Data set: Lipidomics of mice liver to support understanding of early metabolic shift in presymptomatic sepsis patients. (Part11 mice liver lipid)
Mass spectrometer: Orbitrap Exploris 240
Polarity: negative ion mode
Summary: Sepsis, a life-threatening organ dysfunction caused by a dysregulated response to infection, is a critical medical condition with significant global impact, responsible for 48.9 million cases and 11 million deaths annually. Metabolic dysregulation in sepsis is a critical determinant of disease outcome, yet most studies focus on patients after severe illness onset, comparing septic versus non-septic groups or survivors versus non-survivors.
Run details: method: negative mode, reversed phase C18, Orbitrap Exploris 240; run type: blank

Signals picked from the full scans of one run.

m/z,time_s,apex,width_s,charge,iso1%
836.778,166,3.1e4,10,-,-
227.894,167,8.2e4,4,-,-
231.918,167,7.6e4,11,-,-
352.854,167,7.2e4,6,-,-
220.814,167,5.1e4,30,-,-
242.898,167,4.5e4,31,-,-
283.856,167,3.7e4,4,-,-
482.810,167,3.7e4,5,-,-
543.224,167,2.7e4,9,-,-
228.846,168,4.9e4,16,-,-
243.947,169,2.8e4,18,-,-
477.343,169,2.6e4,3,-,-
592.777,170,2.7e4,10,-,-
622.790,173,3.1e4,13,-,-
313.054,174,6.0e4,55,-,-
223.840,174,5.4e4,45,-,-
278.828,174,3.4e4,53,-,-
265.850,174,2.9e4,53,-,-
220.986,174,2.6e4,6,-,-
757.024,175,6.6e4,5,1,54
236.759,175,3.5e4,13,-,-
316.948,175,2.7e4,18,-,-
769.995,175,7.6e4,4,-,-
776.106,175,7.4e4,3,1,48
646.131,175,7.0e4,4,-,-
647.128,175,6.6e4,4,-,-
699.124,175,6.1e4,4,-,-
794.030,175,5.6e4,5,-,-
738.099,175,5.4e4,5,-,-
697.127,175,5.4e4,4,-,-
362.934,175,5.0e4,50,-,-
796.028,175,4.1e4,5,-,-
255.770,175,3.5e4,47,-,-
741.134,175,3.5e4,4,-,-
726.080,175,3.4e4,3,-,-
257.768,175,2.9e4,11,-,-
297.047,175,2.9e4,7,-,-
654.807,176,7.7e4,6,-,-
754.076,176,7.7e4,5,1,64
638.772,176,4.5e4,7,-,-
732.023,176,3.6e4,3,-,-
450.845,176,3.6e4,8,-,-
227.494,176,3.4e4,9,-,-
784.766,176,3.3e4,21,-,-
253.773,176,3.0e4,8,-,-
743.136,176,2.9e4,4,-,-
334.915,176,2.8e4,7,-,-
302.899,176,2.7e4,13,-,-
684.826,177,3.4e4,11,-,-
438.893,178,3.2e4,54,-,-
587.837,178,2.8e4,4,-,-
578.791,179,2.8e4,5,-,-
522.136,180,5.8e4,3,-,-
545.272,180,4.1e4,4,-,-
347.020,180,3.0e4,11,-,-
541.149,180,2.8e4,3,-,-
225.002,180,2.8e4,10,-,-
523.252,180,8.2e4,4,-,-
502.223,180,8.1e4,4,1,27
261.892,180,7.7e4,33,-,-
486.160,180,7.2e4,3,-,-
517.277,180,6.6e4,3,-,-
541.257,180,5.1e4,3,-,-
507.169,180,4.8e4,3,-,-
480.170,180,4.3e4,4,-,-
457.298,180,4.2e4,3,-,-
393.277,180,3.8e4,4,-,-
374.132,181,7.6e4,4,1,25
397.138,181,3.8e4,3,-,-
543.224,181,2.9e4,7,-,-
476.086,181,2.7e4,4,-,-
420.068,182,6.3e4,4,-,-
417.207,182,4.6e4,5,-,-
426.103,182,3.9e4,4,-,-
509.236,182,3.0e4,3,-,-
327.921,182,3.0e4,28,-,-
551.284,183,3.6e4,4,-,-
544.839,183,2.7e4,7,-,-
244.895,183,2.6e4,9,-,-
311.875,184,2.6e4,4,-,-
297.869,185,3.7e4,45,-,-
299.866,185,3.2e4,3,-,-
525.867,185,2.7e4,9,-,-
504.804,185,2.6e4,8,-,-
607.328,186,4.7e4,14,-,-
495.243,187,3.7e4,7,-,-
409.136,187,3.6e4,5,-,-
201.071,187,7.2e4,7,-,-
489.281,187,5.7e4,7,-,-
246.852,187,5.3e4,9,-,-
227.494,187,4.0e4,4,-,-
718.781,187,3.2e4,6,-,-
514.832,188,8.2e4,7,-,-
863.456,188,7.0e4,3,-,-
762.139,188,7.0e4,3,-,-
582.820,188,5.7e4,8,-,-
254.917,188,5.4e4,9,-,-
560.182,188,5.1e4,6,-,-
435.875,188,4.0e4,4,-,-
264.873,188,3.7e4,6,-,-
532.181,188,3.6e4,3,-,-
462.818,188,3.1e4,9,-,-
716.778,188,2.8e4,13,-,-
209.154,188,2.7e4,4,-,-
612.315,189,8.6e4,5,1,38
1073.487,189,8.4e4,3,-,-
638.198,189,7.3e4,4,-,-
644.789,189,6.0e4,7,-,-
319.889,189,6.0e4,5,-,-
272.959,189,5.7e4,7,-,-
456.301,189,5.3e4,5,-,-
513.262,189,5.3e4,5,-,-
337.205,189,5.1e4,5,-,-
539.019,189,4.9e4,5,-,-
647.090,189,4.7e4,3,-,-
999.482,189,4.3e4,3,-,-
397.226,189,4.0e4,3,-,-
232.922,189,3.5e4,7,-,-
384.875,189,6.9e4,7,-,-
519.186,189,6.1e4,4,-,-
344.135,189,6.1e4,5,-,-
622.856,189,6.0e4,7,-,-
712.775,189,5.9e4,7,-,-
458.861,189,5.9e4,7,-,-
592.837,189,5.5e4,24,-,-
598.793,189,5.1e4,4,-,-
533.182,189,4.3e4,4,-,-
452.862,189,4.2e4,9,-,-
362.940,189,3.7e4,5,-,-
328.903,189,3.7e4,11,-,-
329.085,189,3.6e4,7,-,-
780.762,189,3.3e4,11,-,-
534.182,189,3.2e4,3,-,-
322.905,189,2.7e4,7,-,-
438.893,189,2.6e4,11,-,-
356.923,190,8.0e4,9,-,-
760.542,190,7.8e4,5,-,-
440.223,190,5.7e4,5,-,-
514.224,190,5.4e4,5,-,-
353.200,190,4.7e4,7,-,-
656.807,190,4.6e4,11,-,-
573.234,190,4.5e4,4,-,-
378.275,190,4.4e4,6,-,-
238.871,190,4.3e4,7,-,-
531.185,190,3.8e4,5,-,-
487.163,190,3.5e4,6,-,-
306.909,190,2.8e4,31,-,-
531.228,191,8.5e4,5,-,-
565.299,191,7.3e4,5,-,-
449.312,191,5.4e4,6,-,-
394.892,191,4.9e4,13,-,-
463.241,191,4.6e4,4,-,-
227.496,191,3.3e4,7,-,-
465.247,191,6.9e4,9,-,-
248.849,191,6.8e4,5,-,-
516.281,191,6.8e4,4,-,-
250.847,191,4.7e4,13,-,-
543.224,191,4.1e4,7,-,-
507.169,191,4.0e4,3,-,-
271.921,191,3.1e4,25,-,-
535.289,192,4.9e4,13,-,-
257.955,192,3.8e4,11,-,-
507.294,192,3.8e4,9,-,-
225.002,192,3.4e4,9,-,-
608.331,193,3.0e4,15,-,-
619.786,193,2.7e4,5,-,-
467.190,193,3.6e4,11,-,-
725.123,193,3.5e4,9,-,-
665.137,194,5.6e4,3,-,-
366.911,194,3.8e4,20,-,-
496.103,194,3.0e4,17,-,-
257.958,194,2.7e4,6,-,-
214.849,194,2.7e4,37,-,-
690.778,194,2.6e4,6,-,-
504.135,195,7.1e4,35,-,-
512.166,195,5.3e4,21,-,-
352.855,195,3.5e4,6,-,-
650.805,195,3.1e4,5,-,-
726.124,195,2.6e4,5,-,-
493.111,195,2.6e4,31,-,-
659.999,195,5.8e4,3,-,-
571.111,195,4.6e4,3,-,-
661.997,195,4.5e4,3,-,-
384.161,195,2.8e4,13,-,-
216.846,196,2.7e4,15,-,-
391.887,196,2.6e4,31,-,-
362.934,198,5.7e4,23,-,-
253.960,198,3.0e4,23,-,-
258.952,199,3.3e4,49,-,-
300.003,199,2.7e4,13,-,-
684.827,199,2.7e4,11,-,-
436.817,201,2.6e4,12,-,-
217.850,201,2.7e4,29,-,-
590.835,203,3.8e4,18,-,-
324.942,203,3.2e4,18,-,-
690.777,203,2.6e4,15,-,-
774.744,205,2.6e4,5,-,-
725.123,207,4.9e4,5,1,70
727.101,207,6.6e4,3,1,62
521.082,207,4.1e4,4,-,-
312.857,207,3.0e4,9,-,-
220.845,208,2.9e4,25,-,-
352.854,209,3.6e4,13,-,-
503.140,209,2.6e4,14,-,-
227.795,211,3.3e4,11,-,-
201.802,211,3.1e4,21,-,-
252.927,211,3.1e4,23,-,-
706.760,211,2.7e4,25,-,-
418.072,213,5.8e4,31,-,-
330.877,213,2.9e4,6,-,-
341.913,213,2.7e4,13,-,-
681.078,214,3.3e4,3,-,-
562.818,214,3.1e4,18,-,-
504.805,215,3.2e4,10,-,-
313.968,217,2.9e4,24,-,-
718.785,217,2.8e4,9,-,-
621.111,217,2.6e4,5,-,-
342.886,218,2.7e4,9,-,-
374.846,218,2.7e4,47,-,-
568.832,220,2.8e4,7,-,-
349.944,220,2.8e4,31,-,-
557.816,221,3.5e4,31,-,-
339.916,223,3.2e4,15,-,-
201.071,224,8.2e4,10,-,-
203.082,224,7.9e4,7,-,-
844.149,224,6.2e4,3,-,-
295.043,224,4.7e4,16,-,-
433.871,224,3.8e4,9,-,-
500.845,224,3.3e4,23,-,-
227.494,224,3.1e4,31,-,-
260.983,224,3.1e4,13,-,-
850.122,225,7.6e4,4,-,-
812.116,225,7.1e4,3,1,66
868.049,225,6.0e4,3,-,-
771.146,225,4.9e4,4,1,62
482.870,225,3.5e4,7,-,-
299.919,225,3.5e4,28,-,-
440.909,225,3.2e4,10,-,-
473.852,225,2.8e4,17,-,-
371.901,225,2.6e4,22,-,-
843.149,225,6.5e4,4,-,-
306.858,225,3.4e4,27,-,-
758.765,225,2.6e4,11,-,-
590.834,225,2.6e4,14,-,-
280.916,226,3.5e4,3,-,-
836.779,227,2.7e4,27,-,-
559.216,228,4.0e4,5,-,-
421.841,231,2.8e4,17,-,-
618.784,231,2.6e4,11,-,-
508.815,232,2.7e4,9,-,-
436.816,233,2.9e4,12,-,-
344.885,233,2.6e4,26,-,-
790.783,233,3.0e4,11,-,-
365.884,234,4.6e4,15,-,-
503.141,234,3.3e4,9,-,-
324.882,234,2.6e4,29,-,-
200.859,235,4.8e4,7,-,-
352.855,235,3.2e4,11,-,-
416.074,237,6.6e4,21,-,-
496.103,237,3.1e4,21,-,-
427.858,237,3.0e4,29,-,-
239.949,237,6.4e4,10,-,-
349.944,237,3.1e4,12,-,-
231.871,237,2.8e4,15,-,-
328.904,237,2.7e4,33,-,-
227.796,238,3.9e4,9,-,-
504.804,238,2.6e4,22,3,72
311.934,239,2.7e4,17,-,-
412.192,241,8.1e4,5,1,32
448.100,241,4.5e4,5,-,-
445.239,241,4.1e4,4,-,-
454.134,241,2.9e4,7,-,-
402.163,241,6.3e4,4,-,-
456.131,241,3.7e4,6,-,-
391.031,241,3.0e4,25,-,-
425.170,241,2.9e4,3,-,-
509.880,241,2.8e4,9,-,-
318.852,241,2.8e4,11,-,-
525.866,242,3.3e4,33,-,-
355.158,242,3.0e4,17,-,-
526.849,242,2.7e4,19,-,-
452.863,243,3.1e4,46,-,-
404.160,243,3.0e4,4,-,-
784.765,243,2.6e4,10,-,-
565.281,245,6.0e4,46,-,-
650.801,245,3.9e4,24,-,-
510.197,246,8.0e4,4,-,-
546.174,246,7.4e4,5,-,-
548.171,246,6.7e4,4,-,-
512.194,246,6.2e4,3,-,-
501.301,246,4.1e4,3,-,-
800.142,246,3.6e4,5,1,70
836.778,246,2.6e4,37,-,-
348.984,247,3.0e4,8,-,-
740.158,249,4.9e4,3,-,-
557.816,249,3.0e4,47,-,-
739.155,249,6.1e4,3,-,-
260.983,250,3.0e4,15,-,-
544.840,251,2.6e4,21,-,-
842.795,252,2.6e4,5,-,-
590.834,253,3.0e4,17,-,-
217.850,253,3.0e4,33,-,-
349.944,254,3.1e4,37,-,-
708.761,257,2.7e4,5,-,-
222.811,257,2.6e4,9,-,-
587.836,257,2.9e4,5,-,-
582.818,258,3.4e4,15,-,-
436.816,258,3.0e4,23,-,-
690.777,260,2.9e4,11,-,-
447.849,261,2.7e4,5,-,-
743.138,263,6.2e4,7,1,65
225.798,265,5.1e4,5,-,-
271.921,265,2.8e4,20,-,-
273.827,265,2.7e4,15,-,-
765.990,266,5.5e4,3,1,46
763.992,266,4.0e4,5,-,-
716.778,267,2.9e4,30,-,-
239.903,267,4.9e4,16,-,-
690.844,268,3.1e4,70,-,-
297.003,268,3.0e4,29,-,-
253.960,269,3.0e4,48,-,-
227.795,269,3.5e4,9,-,-
201.822,269,2.6e4,12,-,-
818.488,270,4.3e4,3,1,65
500.845,270,2.7e4,23,-,-
656.808,272,2.9e4,56,-,-
544.841,272,2.7e4,7,-,-
306.909,272,2.6e4,54,-,-
230.766,275,4.3e4,16,-,-
650.801,275,3.2e4,6,-,-
758.765,275,2.9e4,15,-,-
590.834,276,3.2e4,7,-,-
706.759,277,2.7e4,16,-,-
339.915,278,3.4e4,20,-,-
433.871,279,2.8e4,16,-,-
200.859,279,2.7e4,15,-,-
790.782,279,3.2e4,42,-,-
351.941,279,2.8e4,9,-,-
252.927,281,3.0e4,43,-,-
619.786,282,3.0e4,11,-,-
690.779,282,2.7e4,17,-,-
232.764,284,5.2e4,153,-,-
718.786,284,3.9e4,4,-,-
432.857,284,3.8e4,12,-,-
227.494,284,3.0e4,33,-,-
299.919,284,2.9e4,21,-,-
728.811,284,2.8e4,23,-,-
923.141,285,8.4e4,4,1,52
917.167,285,7.1e4,6,1,64
240.059,285,6.4e4,4,-,-
941.146,285,5.2e4,5,-,-
943.146,285,3.9e4,3,-,-
822.184,285,3.7e4,3,-,-
904.113,285,3.5e4,4,-,-
572.851,285,2.7e4,9,-,-
358.860,285,2.6e4,9,-,-
313.078,285,8.2e4,6,1,25
905.061,285,7.3e4,5,1,64
203.074,285,6.9e4,7,-,-
847.162,285,4.8e4,4,-,-
886.136,285,4.7e4,5,-,-
344.884,285,2.9e4,22,-,-
224.028,285,2.8e4,11,-,-
232.922,285,2.6e4,13,-,-
920.030,286,7.8e4,5,1,62
918.031,286,6.6e4,5,-,-
387.097,286,4.2e4,4,-,-
888.133,286,3.6e4,5,-,-
780.761,286,3.0e4,39,-,-
820.185,286,2.7e4,5,-,-
260.932,286,2.7e4,11,-,-
560.885,287,3.6e4,10,-,-
421.841,287,2.7e4,17,-,-
374.846,289,2.7e4,5,-,-
718.785,289,2.6e4,22,-,-
590.834,292,3.0e4,36,-,-
362.940,292,3.7e4,7,-,-
460.104,293,2.7e4,24,-,-
836.778,294,2.9e4,53,-,-
671.099,295,6.7e4,5,1,61
743.139,296,6.6e4,6,1,66
905.113,296,6.2e4,6,1,63
916.008,296,2.6e4,4,-,-
253.960,300,2.8e4,8,-,-
452.863,300,3.4e4,27,-,-
690.778,300,3.0e4,14,-,-
324.882,302,2.9e4,44,-,-
391.887,302,2.7e4,40,-,-
374.846,302,2.6e4,16,-,-
716.778,304,2.7e4,14,-,-
352.854,304,5.1e4,4,-,-
504.804,304,2.6e4,26,-,-
582.818,306,3.6e4,22,-,-
366.911,306,3.1e4,6,-,-
598.793,306,3.1e4,7,-,-
362.940,308,3.1e4,3,-,-
706.023,308,3.6e4,5,-,-
667.134,309,3.4e4,3,-,-
714.055,309,2.8e4,3,-,-
728.812,309,2.7e4,19,-,-
